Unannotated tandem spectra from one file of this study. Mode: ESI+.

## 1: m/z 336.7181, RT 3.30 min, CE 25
strong (>30%): 154.0862 172.0967 336.7182
medium (5-30%): 173.1001 197.1285 214.1550 215.1390 251.1732 263.1601 288.1918
weak (<5%): 118.0863 155.0895 243.1617 245.1495 264.1813 327.7129

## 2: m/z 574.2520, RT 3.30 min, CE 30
strong (>30%): 56.0491 104.0525 130.0682 175.0896 217.0816 245.0765
medium (5-30%): 61.0102 102.0546 110.0710 141.0653 158.0631 159.0759 181.0605 183.0761 187.0709 199.0711 201.0866 203.0846 316.1132 318.1117
weak (<5%): 84.0439 88.0388 105.0556 173.0919 176.0928 246.0800 256.0925 298.1033

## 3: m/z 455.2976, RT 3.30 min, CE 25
strong (>30%): 455.2975
medium (5-30%): 154.0861 172.0967 197.1281 215.1388 385.2444
weak (<5%): 114.1021 166.1069 171.1126 192.1225 194.0755 214.1548 232.1648 288.1911 367.2333

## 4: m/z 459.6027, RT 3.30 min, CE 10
strong (>30%): 455.9999 456.2009 456.4008
medium (5-30%): 56.0493 104.0524 175.0894 203.0844 288.1105 430.6993 445.2039 447.1540 452.3982 456.8026

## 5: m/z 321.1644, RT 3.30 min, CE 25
strong (>30%): 139.0718 151.0718 183.0982 289.1379 321.1643
medium (5-30%): 153.0874 171.0981 195.0982
weak (<5%): 80.9467 145.0487 165.0876 256.8817 274.8524

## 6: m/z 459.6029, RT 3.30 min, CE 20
strong (>30%): 56.0492 104.0526 175.0897 187.0712 203.0847 217.0818 245.0766
medium (5-30%): 60.0441 84.0439 102.0547 130.0682 141.0654 159.0762 189.0868 199.0709 316.1137 318.1112 378.7097 404.4393 404.6903 430.6998 430.9511 439.8852 446.4003 447.1548 456.0009 456.2013 456.4025

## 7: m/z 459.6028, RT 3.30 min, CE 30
strong (>30%): 56.0492 84.0441 102.0547 104.0526 110.0710 175.0897 217.0817 245.0766
medium (5-30%): 60.0441 61.0104 88.0391 99.0550 117.0654 130.0682 141.0657 155.0812 159.0762 173.0918 181.0604 187.0712 189.0867 199.0711 203.0847 253.0931 256.0928 316.1139 318.1116 447.1549

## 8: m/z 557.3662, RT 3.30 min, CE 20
strong (>30%): 557.3658
medium (5-30%): 385.2445
weak (<5%): 215.1390 270.1807 288.1918 326.2071 496.3139

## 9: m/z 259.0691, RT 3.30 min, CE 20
strong (>30%): 186.0522 242.0423 259.0688
medium (5-30%): 154.9687 236.0004 243.0459
weak (<5%): 80.9471 96.0048 191.0022 204.9330 214.0474 225.8861 231.8994 235.8700 236.8787

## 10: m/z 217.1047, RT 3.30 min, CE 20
strong (>30%): 217.1046
weak (<5%): 56.9647 72.0808 80.9479 84.9596 100.0755 102.0548 114.9715 149.0120 153.9366 165.0070 173.0131 174.0209 174.9686 175.9935 176.9719 177.0069 183.0177 193.0018 194.9434 194.9825 198.1126 200.1282

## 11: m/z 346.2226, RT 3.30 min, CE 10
strong (>30%): 346.2222
weak (<5%): 57.0335 57.0699 75.0440 93.0546 210.0499 211.9760 251.0437 254.1610 286.0365 327.2898

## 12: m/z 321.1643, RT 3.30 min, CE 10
strong (>30%): 321.1640
weak (<5%): 80.9466 145.0485 289.1381 297.8684 303.9184

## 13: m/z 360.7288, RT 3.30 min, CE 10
strong (>30%): 360.7287
weak (<5%): 172.0968 342.3082

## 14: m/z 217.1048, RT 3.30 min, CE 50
strong (>30%): 55.9339 56.9643 84.9593
medium (5-30%): 51.9394 55.0537 56.0490 67.0537 70.0647 70.9573 72.0803 72.9367 79.0537 80.9473 84.0803 90.9473 91.0538 92.8998 93.9008 94.8984 97.0071 102.9698 104.9867 105.0695 108.9578 113.9633 114.9712 131.9739 194.9433

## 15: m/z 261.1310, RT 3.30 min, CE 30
strong (>30%): 261.1309
medium (5-30%): 84.9592
weak (<5%): 56.9642 57.0691 80.9473 84.0801 86.0958 102.9698 120.0803 120.9803 131.9737 165.9231 175.9077 192.9106 193.9183 205.8880 210.9214 220.9061 223.8987 237.9083 238.9162 255.9188

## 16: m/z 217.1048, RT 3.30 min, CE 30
strong (>30%): 217.1048
medium (5-30%): 56.9643 84.9593 114.9712
weak (<5%): 55.9339 56.0489 58.0646 70.0647 72.0804 80.9474 84.0803 91.0538 102.0546 102.9699 104.9867 113.9634 126.0910 131.9739 132.9819 149.0119 152.9383 153.9368 153.9557 176.9719 194.9434 194.9824 198.1124 200.1281

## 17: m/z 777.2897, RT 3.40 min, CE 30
strong (>30%): 72.0797 169.0961 185.0547 231.0602 244.0918 330.1288 345.1032 373.1346 399.1502 427.1450 474.1459 528.1933
medium (5-30%): 102.0538 184.0722 187.0703 216.0969 226.0813 230.0761 241.0809 327.0928 359.1188 381.1396 439.1086 444.1716 446.1514 456.1356 457.1190 573.2141

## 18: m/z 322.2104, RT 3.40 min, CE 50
strong (>30%): 154.0862
medium (5-30%): 71.0605 72.0445 82.0652 110.0601 110.0965 126.0914 153.1022 155.0896 171.1128 172.0968 184.1205 196.1445 197.1285
weak (<5%): 55.0543 83.0492 99.0679 114.1026 115.0866 136.0757 214.1549 239.1866

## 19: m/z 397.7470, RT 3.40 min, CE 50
strong (>30%): 154.0862
medium (5-30%): 110.0965 118.0863 155.0895 166.1074 172.0968 196.1445 197.1285
weak (<5%): 82.0652 104.0706 110.0601 126.0914 136.0757 148.0968 153.1023 171.1128 184.1206 198.1320 214.1550 270.1814

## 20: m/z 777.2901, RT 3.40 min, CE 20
strong (>30%): 777.2890
medium (5-30%): 427.1449 444.1716 474.1458 556.1875 573.2143 702.2569
weak (<5%): 80.9466 82.9434 184.0721 210.0503 244.0918 330.1284 345.1028 373.1344 399.1506 448.1669 528.1926 538.1770 545.2194 555.2038 603.1898 674.2621 678.2213 684.2463 685.2314 703.2600 760.2650

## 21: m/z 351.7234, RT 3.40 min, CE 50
strong (>30%): 154.0862
medium (5-30%): 82.0652 100.0758 110.0601 110.0965 118.0863 126.0914 153.1023 155.0895 171.1128 172.0968 196.1445 197.1285
weak (<5%): 74.0601 99.0679 136.0756 198.1320 270.1813

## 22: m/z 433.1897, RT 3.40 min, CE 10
strong (>30%): 433.1897
weak (<5%): 86.0966 171.1128

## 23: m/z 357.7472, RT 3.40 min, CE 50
strong (>30%): 154.0862
medium (5-30%): 82.0652 100.0757 110.0601 110.0965 126.0914 153.1023 155.0895 171.1127 172.0968 196.1445 197.1285
weak (<5%): 62.0601 72.0808 99.0917 117.1023 136.0756 143.1177 144.1019 184.1206 198.1318 214.1551 240.1708 313.2233

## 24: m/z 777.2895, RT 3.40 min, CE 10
strong (>30%): 777.2888

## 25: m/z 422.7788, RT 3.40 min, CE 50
strong (>30%): 154.0862
medium (5-30%): 102.0914 110.0964 153.1022 155.0895 171.1128 172.0968 196.1445 197.1285
weak (<5%): 58.0651 82.0651 100.0757 110.0600 118.0863 126.0913 185.1284 198.1319 214.1549 215.1390 270.1812

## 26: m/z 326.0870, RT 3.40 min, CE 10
strong (>30%): 326.0869
medium (5-30%): 150.0545

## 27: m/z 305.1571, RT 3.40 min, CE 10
strong (>30%): 305.1569
medium (5-30%): 265.0230
weak (<5%): 90.9761 205.0014 247.0122 258.8794 264.0407 264.8729 264.9610 264.9855 265.0000 276.8966 281.8753 282.0131 282.0508 282.8829 282.9719 283.0336

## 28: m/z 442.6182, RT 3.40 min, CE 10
strong (>30%): 129.1017 439.4138

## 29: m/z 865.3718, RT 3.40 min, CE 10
strong (>30%): 865.3712

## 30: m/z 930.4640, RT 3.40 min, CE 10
strong (>30%): 930.4628

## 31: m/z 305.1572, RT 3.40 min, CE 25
strong (>30%): 305.1570
medium (5-30%): 253.8804
weak (<5%): 80.9468 81.0687 84.9586 95.0845 102.9691 109.1000 121.1004 135.1158 154.0855 172.0960 191.8796 207.1372 210.9500 221.1531 222.8989 226.8930 228.9607 240.9096 241.8757 254.8876 258.8786 263.9051 264.8724 281.9953 282.8836 287.9566

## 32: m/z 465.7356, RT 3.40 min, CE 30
strong (>30%): 84.0447 86.0967 101.0712 197.1286 215.1392 225.1236 335.6671 431.2362
medium (5-30%): 102.0552 129.0661 130.0501 141.0661 147.0766 198.1322 213.0872 216.1427 241.0821 242.1501 243.1341 258.1087 286.1513 303.1777 326.6619 336.1699 353.1821 374.2147 414.2095 432.2427

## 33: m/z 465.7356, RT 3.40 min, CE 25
strong (>30%): 101.0711 197.1286 215.1392 225.1235 303.1776 335.6670 353.1819 431.2361
medium (5-30%): 84.0446 86.0966 102.0552 129.0661 130.0501 147.0766 216.1427 241.0820 242.1501 243.1341 258.1086 326.6618 327.1527 336.1692 344.6723 345.1737 354.1856 371.1924 374.2147 432.2400

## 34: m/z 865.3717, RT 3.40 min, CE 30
strong (>30%): 801.3730
medium (5-30%): 100.0873 210.0503 273.1196 290.1461 300.1556 373.1830 429.1977 437.1812 502.2257 614.3257 668.3356 686.3466 802.3761 865.3715
weak (<5%): 87.0793 88.0873 102.0551 112.0872 171.1130 187.0716 223.1191 259.0921 316.1134 356.1567 715.3374 731.2938 784.3462

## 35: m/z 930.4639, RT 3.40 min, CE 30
strong (>30%): 101.0713 258.1087 268.1408 286.1512 353.1821 431.2362 802.4050 930.4633
medium (5-30%): 70.0656 84.0447 115.0870 129.0662 147.0768 211.1191 215.1393 225.1237 241.0822 298.1035 303.1777 315.1302 371.1926 379.1725 397.1832 414.2094 539.2461 543.2518 784.3946 801.4205

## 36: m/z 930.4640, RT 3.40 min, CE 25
strong (>30%): 930.4632
medium (5-30%): 286.1513 431.2361 784.3940 802.4056 912.4524
weak (<5%): 101.0714 147.0765 210.0503 258.1088 268.1408 303.1775 353.1823 369.1408 371.1928 379.1721 397.1828 414.2093 432.2393 482.2257 500.2353 525.2420 539.2454 543.2514 628.2939 801.4214 803.4076 913.4413

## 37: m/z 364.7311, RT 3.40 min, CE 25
strong (>30%): 154.0862 197.1285 215.1390 364.7311
medium (5-30%): 172.0968 270.1812 292.7100 319.1997 328.2047 328.7062 355.7259 356.2242
weak (<5%): 74.0601 100.0757 102.0914 110.0965 155.0896 173.1284 198.1320 216.1427 234.1467 269.1735 271.1745 271.1891 278.1786 279.1858 288.1918 334.2047

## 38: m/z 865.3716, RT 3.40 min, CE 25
strong (>30%): 801.3730 865.3714
medium (5-30%): 373.1830 437.1812 802.3761
weak (<5%): 100.0872 210.0503 502.2257 566.2249 668.3355 686.3459 750.3449 774.3494 784.3474 847.3602

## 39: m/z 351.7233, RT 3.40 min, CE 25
strong (>30%): 154.0862 172.0968 194.1337 270.1812 279.1862 342.2022 351.7233
medium (5-30%): 74.0601 118.0862 155.0896 171.1127 189.1233 196.1444 197.1284 215.1390 227.1389 243.1616 245.1495 258.1667 278.6945 287.6995 288.1901 324.1918 342.7180 343.2050 343.2355
weak (<5%): 252.1704 306.1917

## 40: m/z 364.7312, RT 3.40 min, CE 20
strong (>30%): 364.7314
medium (5-30%): 154.0863 197.1285 215.1390 328.2048 355.7259
weak (<5%): 102.0914 155.0897 171.1129 172.0968 173.1285 216.1427 245.1495 270.1814 271.1751 271.1892 278.1786 279.1861 288.1919 292.7098 319.1991 328.7059 334.2048 334.7059 355.2346 356.2253

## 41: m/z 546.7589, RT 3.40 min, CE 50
strong (>30%): 86.0967
medium (5-30%): 70.0654 84.0447 87.0794 100.0872 102.0552 112.0872 115.0869 143.1181 159.0766 171.1130 175.1192 187.0715 222.0438 246.1562 262.2532
weak (<5%): 60.0559 86.0715 87.1001 104.1072 141.0661 195.0765 223.1191 229.1296 240.0544 255.1089 264.0543 361.1830

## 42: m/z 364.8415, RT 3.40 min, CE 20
strong (>30%): 86.0966
medium (5-30%): 171.1129
weak (<5%): 87.1000 143.1180 147.1129 246.1561 332.6634

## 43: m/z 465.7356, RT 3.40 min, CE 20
strong (>30%): 101.0712 147.0766 197.1286 215.1392 225.1236 243.1341 303.1777 335.6672 344.6724 353.1821 431.2362
medium (5-30%): 84.0447 102.0552 130.0500 241.0821 242.1502 258.1086 325.1872 336.1653 345.1739 354.1855 371.1927 374.2148 401.2145 432.2392 447.7253 456.7303 465.7357

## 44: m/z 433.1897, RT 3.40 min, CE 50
strong (>30%): 86.0966
medium (5-30%): 70.0654 84.0447 102.0552 112.0871 115.0868 141.0661 159.0766 187.0715 195.0765 223.1191 273.1195
weak (<5%): 56.0498 87.0794 87.1000 100.0871 113.0711 143.1181 158.0926 167.0816 171.1129 175.1191 213.0871 231.0977 258.1561 290.1460 373.1830

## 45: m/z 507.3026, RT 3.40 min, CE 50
strong (>30%): 154.0863
medium (5-30%): 172.0969 196.1445 197.1285
weak (<5%): 110.0601 110.0965 126.0914 136.0757 153.1024 155.0894 166.1074 171.1128 192.1232 324.1919

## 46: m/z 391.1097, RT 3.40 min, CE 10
strong (>30%): 391.1093
medium (5-30%): 259.0665
weak (<5%): 71.0839 113.1309 149.0220 167.0327 258.0713 260.0711 271.0666 279.1586 357.0003 358.0005

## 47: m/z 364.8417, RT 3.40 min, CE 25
strong (>30%): 86.0966
medium (5-30%): 147.1129 246.1561
weak (<5%): 87.1000 143.1181 159.0766 171.1129 174.1238 187.0715 332.6635

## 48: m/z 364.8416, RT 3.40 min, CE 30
strong (>30%): 86.0966
medium (5-30%): 102.0551 141.0660 159.0765 187.0714 246.1561
weak (<5%): 84.0446 87.0793 87.1000 100.0871 130.0864 143.1180 147.1129 171.1129 174.1238 175.1190 265.1457 301.1654 361.1829

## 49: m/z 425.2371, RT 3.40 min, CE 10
strong (>30%): 425.2371
weak (<5%): 424.2860 424.7848

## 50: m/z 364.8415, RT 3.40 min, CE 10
strong (>30%): 364.8415
medium (5-30%): 86.0966
weak (<5%): 87.0998 143.1178 147.1127 171.1129 332.6631 343.8431

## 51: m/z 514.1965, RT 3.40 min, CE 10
strong (>30%): 514.1964
weak (<5%): 276.1012 333.1227 351.9811 496.1852 497.1703

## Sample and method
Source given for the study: Homo sapiens
Study: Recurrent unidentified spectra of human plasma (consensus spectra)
